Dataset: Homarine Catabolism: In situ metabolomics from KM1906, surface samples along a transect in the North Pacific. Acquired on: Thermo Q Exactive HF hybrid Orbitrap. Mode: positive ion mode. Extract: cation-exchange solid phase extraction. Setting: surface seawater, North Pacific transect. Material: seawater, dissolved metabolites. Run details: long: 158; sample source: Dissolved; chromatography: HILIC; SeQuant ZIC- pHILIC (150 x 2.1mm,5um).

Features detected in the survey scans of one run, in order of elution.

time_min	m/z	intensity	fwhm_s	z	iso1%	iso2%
4.27	158.096	1.6e4	9	-	-	-
4.28	139.075	1.7e4	35	-	-	-
4.28	316.321	1.5e4	7	-	-	-
4.28	318.300	1.4e4	7	-	-	-
4.31	160.133	1.7e4	146	-	-	-
4.31	227.212	1.5e4	9	-	-	-
4.33	112.051	3.5e4	35	-	-	-
4.33	288.290	2.9e4	233	-	-	-
4.33	264.160	1.8e4	69	-	-	-
4.33	180.982	1.7e4	47	-	-	-
4.33	128.144	1.7e4	15	-	-	-
4.33	200.128	1.6e4	85	-	-	-
4.33	214.984	1.6e4	35	-	-	-
4.33	184.038	1.4e4	9	-	-	-
4.34	139.050	5.5e4	37	-	-	-
4.34	164.971	1.6e4	17	-	-	-
4.38	256.059	1.7e4	46	-	-	-
4.38	184.108	1.5e4	11	-	-	-
4.39	284.295	1.8e4	36	-	-	-
4.39	230.175	1.5e4	21	-	-	-
4.39	148.034	1.5e4	24	-	-	-
4.42	343.154	2.1e4	138	-	-	-
4.42	198.149	1.7e4	75	-	-	-
4.42	482.406	1.6e4	15	-	-	-
4.42	105.070	1.5e4	21	-	-	-
4.44	191.128	1.5e4	10	-	-	-
4.46	126.066	1.7e4	25	-	-	-
4.46	271.274	1.4e4	26	-	-	-
4.47	170.154	1.8e4	169	-	-	-
4.47	173.128	1.7e4	15	-	-	-
4.47	127.112	1.6e4	36	-	-	-
4.49	150.085	1.7e4	13	-	-	-
4.50	405.135	5.1e4	39	-	-	-
4.50	186.149	1.9e4	97	-	-	-
4.50	316.321	1.7e4	6	-	-	-
4.52	384.157	2.6e4	38	-	-	-
4.52	104.107	1.7e4	64	-	-	-
4.52	447.347	1.6e4	27	-	-	-
4.52	234.206	1.4e4	12	-	-	-
4.55	104.037	1.6e4	11	-	-	-
4.55	171.102	1.6e4	15	-	-	-
4.57	258.279	1.6e4	27	-	-	-
4.57	202.144	1.6e4	11	-	-	-
4.57	189.148	1.5e4	21	-	-	-
4.58	192.138	1.6e4	7	-	-	-
4.58	134.097	1.5e4	22	-	-	-
4.58	130.123	1.4e4	7	-	-	-
4.60	359.204	1.7e4	25	-	-	-
4.60	168.946	1.6e4	30	-	-	-
4.60	71.050	1.4e4	9	-	-	-
4.61	163.050	2.7e4	50	-	-	-
4.61	126.075	2.0e4	88	-	-	-
4.61	259.169	1.5e4	34	-	-	-
4.63	212.033	2.0e4	61	-	-	-
4.63	153.127	1.5e4	17	-	-	-
4.63	140.082	1.4e4	31	-	-	-
4.64	371.327	2.3e4	40	-	-	-
4.64	394.353	1.7e4	12	-	-	-
4.64	262.238	1.7e4	33	-	-	-
4.64	138.091	1.6e4	32	-	-	-
4.64	166.086	1.5e4	57	-	-	-
4.64	157.097	1.5e4	19	-	-	-
4.66	190.050	6.9e4	55	-	-	-
4.66	136.062	3.5e4	12	-	-	-
4.66	251.223	1.7e4	54	-	-	-
4.66	366.373	1.5e4	13	-	-	-
4.67	117.111	2.5e4	11	-	-	-
4.69	420.332	4.0e4	111	-	-	-
4.69	399.891	2.2e4	148	-	-	-
4.69	97.051	1.6e4	15	-	-	-
4.69	350.326	1.5e4	25	-	-	-
4.69	121.101	1.5e4	21	-	-	-
4.71	314.147	2.8e4	21	-	-	-
4.71	109.065	1.8e4	33	-	-	-
4.71	150.128	1.7e4	30	-	-	-
4.72	356.880	1.7e4	21	-	-	-
4.74	128.071	2.2e4	51	-	-	-
4.77	275.277	1.7e4	52	-	-	-
4.80	227.302	1.9e4	51	-	-	-
4.80	128.144	1.7e4	25	-	-	-
4.80	184.108	1.5e4	5	-	-	-
4.80	327.078	1.5e4	13	-	-	-
4.81	319.055	5.5e4	40	-	-	-
4.81	285.200	4.6e4	119	-	-	-
4.81	141.047	3.4e4	31	-	-	-
4.81	404.032	2.7e4	34	-	-	-
4.81	382.130	2.1e4	70	-	-	-
4.81	246.243	2.0e4	87	-	-	-
4.81	318.300	1.7e4	37	-	-	-
4.83	358.234	2.1e4	32	-	-	-
4.85	227.212	1.6e4	7	-	-	-
4.86	148.993	3.5e4	30	-	-	-
4.86	262.144	2.2e4	134	-	-	-
4.86	428.276	1.9e4	50	-	-	-
4.86	302.305	1.9e4	110	-	-	-
4.86	171.102	1.7e4	25	-	-	-
4.88	192.944	6.0e4	31	-	-	-
4.88	82.053	3.8e4	166	-	-	-
4.88	521.359	3.2e4	31	-	-	-
4.89	425.267	2.1e4	11	-	-	-
4.89	456.883	2.1e4	44	-	-	-
4.89	146.081	1.8e4	39	-	-	-
4.89	88.096	1.8e4	26	-	-	-
4.91	312.229	3.1e4	33	-	-	-
4.91	485.866	2.1e4	21	-	-	-
4.91	150.091	1.5e4	19	-	-	-
4.92	371.327	1.9e4	26	-	-	-
4.92	185.154	1.9e4	38	-	-	-
4.92	385.975	1.6e4	21	-	-	-
4.92	230.065	1.6e4	12	-	-	-
4.92	489.010	1.6e4	25	-	-	-
4.92	288.253	1.6e4	13	-	-	-
4.92	447.347	1.5e4	9	-	-	-
4.92	570.843	1.5e4	23	-	-	-
4.94	136.062	5.1e4	23	-	-	-
4.94	113.060	1.7e4	48	-	-	-
4.94	148.039	1.7e4	13	-	-	-
4.94	211.169	1.5e4	30	-	-	-
4.96	202.144	1.7e4	23	-	-	-
4.96	100.040	1.5e4	58	-	-	-
4.97	131.043	3.1e4	24	-	-	-
4.97	154.119	2.4e4	20	-	-	-
4.97	362.900	1.9e4	26	-	-	-
4.97	140.011	1.6e4	32	-	-	-
4.99	123.941	2.3e4	29	-	-	-
5.00	151.009	3.6e4	21	-	-	-
5.00	255.075	1.5e4	28	-	-	-
5.03	427.108	2.1e4	30	-	-	-
5.03	226.211	1.8e4	38	-	-	-
5.03	227.212	1.7e4	26	-	-	-
5.03	383.114	1.5e4	15	-	-	-
5.05	300.998	3.8e4	18	-	-	-
5.05	216.020	3.3e4	26	-	-	-
5.05	104.037	1.5e4	42	-	-	-
5.05	160.133	1.5e4	9	-	-	-
5.06	156.991	1.8e4	45	-	-	-
5.06	214.984	1.5e4	34	-	-	-
5.06	139.075	1.4e4	26	-	-	-
5.08	135.096	6.0e4	8	-	-	-
5.08	124.039	1.8e4	22	-	-	-
5.08	160.023	1.8e4	35	-	-	-
5.08	482.405	1.4e4	30	-	-	-
5.11	126.066	1.8e4	25	-	-	-
5.11	216.066	1.7e4	23	-	-	-
5.13	277.922	4.1e4	26	-	-	-
5.13	142.086	1.5e4	8	-	-	-
5.15	164.107	1.6e4	14	-	-	-
5.15	112.112	1.5e4	9	-	-	-
5.15	215.164	1.5e4	19	-	-	-
5.16	239.128	1.8e4	70	-	-	-
5.16	316.285	1.8e4	28	-	-	-
5.16	663.454	1.7e4	12	-	-	-
5.16	138.091	1.4e4	11	-	-	-
5.18	126.128	1.6e4	15	-	-	-
5.18	356.280	1.5e4	9	-	-	-
5.19	105.045	4.1e4	103	-	-	-
5.19	227.300	2.0e4	6	-	-	-
5.19	108.045	1.5e4	15	-	-	-
5.21	114.067	7.0e4	33	-	-	-
5.21	143.083	3.4e4	7	-	-	-
5.21	93.045	3.4e4	177	-	-	-
5.22	136.994	3.0e4	26	-	-	-
5.22	208.181	2.1e4	58	-	-	-
5.22	120.081	1.8e4	22	-	-	-
5.22	105.070	1.7e4	13	-	-	-
5.22	144.077	1.6e4	12	-	-	-
5.22	184.038	1.5e4	6	-	-	-
5.22	133.064	1.5e4	18	-	-	-
5.24	168.123	1.8e4	22	-	-	-
5.24	200.128	1.5e4	14	-	-	-
5.24	394.352	1.5e4	10	-	-	-
5.25	189.148	1.7e4	18	-	-	-
5.25	100.040	1.7e4	18	-	-	-
5.27	117.066	2.8e4	32	-	-	-
5.27	73.040	1.6e4	37	-	-	-
5.28	416.373	1.7e4	8	-	-	-
5.30	128.144	1.5e4	14	-	-	-
5.32	101.079	1.9e4	4	-	-	-
5.32	84.081	1.7e4	31	-	-	-
5.32	399.395	1.5e4	19	-	-	-
5.33	134.090	6.0e4	32	-	-	-
5.33	136.102	1.9e4	36	-	-	-
5.33	164.971	1.9e4	25	-	-	-
5.33	148.039	1.7e4	21	-	-	-
5.33	213.113	1.4e4	12	-	-	-
5.35	284.295	1.6e4	50	-	-	-
5.35	288.253	1.5e4	21	-	-	-
5.35	212.165	1.5e4	26	-	-	-
5.36	227.297	2.1e4	13	-	-	-
5.36	72.045	1.5e4	13	-	-	-
5.38	98.090	2.9e4	9	-	-	-
5.38	202.144	2.0e4	25	-	-	-
5.38	322.910	1.7e4	8	-	-	-
5.39	166.080	7.1e4	41	-	-	-
5.39	226.160	4.7e4	32	-	-	-
5.39	180.096	3.5e4	32	-	-	-
5.39	133.084	3.5e4	31	-	-	-
5.39	251.985	1.9e4	171	-	-	-
5.39	469.938	1.8e4	120	-	-	-
5.39	68.050	1.8e4	80	-	-	-
